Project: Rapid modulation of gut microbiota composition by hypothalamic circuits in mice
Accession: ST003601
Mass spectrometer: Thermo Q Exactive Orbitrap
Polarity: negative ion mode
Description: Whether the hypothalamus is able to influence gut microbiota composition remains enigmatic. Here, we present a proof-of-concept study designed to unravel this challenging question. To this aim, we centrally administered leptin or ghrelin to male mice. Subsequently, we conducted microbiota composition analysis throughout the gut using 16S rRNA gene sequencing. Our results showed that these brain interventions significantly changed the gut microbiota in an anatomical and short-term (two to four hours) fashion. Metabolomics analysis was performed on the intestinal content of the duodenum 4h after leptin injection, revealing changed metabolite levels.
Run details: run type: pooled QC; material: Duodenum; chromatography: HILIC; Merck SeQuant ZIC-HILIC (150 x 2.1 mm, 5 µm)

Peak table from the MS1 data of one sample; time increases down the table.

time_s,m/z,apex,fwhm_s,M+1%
1778,155.0474,3.5e4,58,-
1778,90.9888,3.4e4,58,-
1778,780.1535,3.1e4,26,-
1778,183.0110,2.8e4,48,-
1778,195.8517,2.7e4,48,-
1778,144.0676,2.2e4,38,-
1778,183.0179,2.2e4,22,-
1784,70.9461,1.1e5,58,-
1784,63.9925,8.9e4,61,-
1784,112.9827,8.0e4,45,-
1787,124.9852,4.9e5,128,-
1787,182.9817,4.1e5,100,-
1787,329.9224,2.6e4,29,-
1791,116.9299,5.0e5,195,-
1791,138.0320,9.9e4,38,-
1791,182.9754,7.5e4,48,-
1791,209.8340,3.3e4,45,-
1791,146.9841,2.9e4,35,-
1791,249.8162,2.8e4,67,-
1791,148.0450,2.7e4,26,-
1791,145.0165,2.3e4,113,-
1791,82.0302,2.2e4,35,-
1794,222.8962,3.0e4,19,-
1794,232.0462,2.8e4,22,-
1794,179.9816,2.6e4,19,-
1797,183.0573,6.5e4,16,-
1797,262.9754,3.4e4,22,-
1797,116.0367,3.3e4,71,-
1797,229.0888,3.2e4,35,-
1797,191.0202,2.7e4,22,-
1797,106.0422,2.5e4,22,-
1800,132.9930,7.2e5,22,-
1800,158.9921,1.2e5,151,-
1800,160.8362,4.2e4,13,-
1800,208.9740,3.7e4,93,-
1800,247.9888,2.6e4,32,-
1800,344.9791,2.4e4,39,-
1800,311.7938,2.0e4,29,-
1803,90.9815,1.8e5,16,-
1803,228.9011,4.8e4,112,-
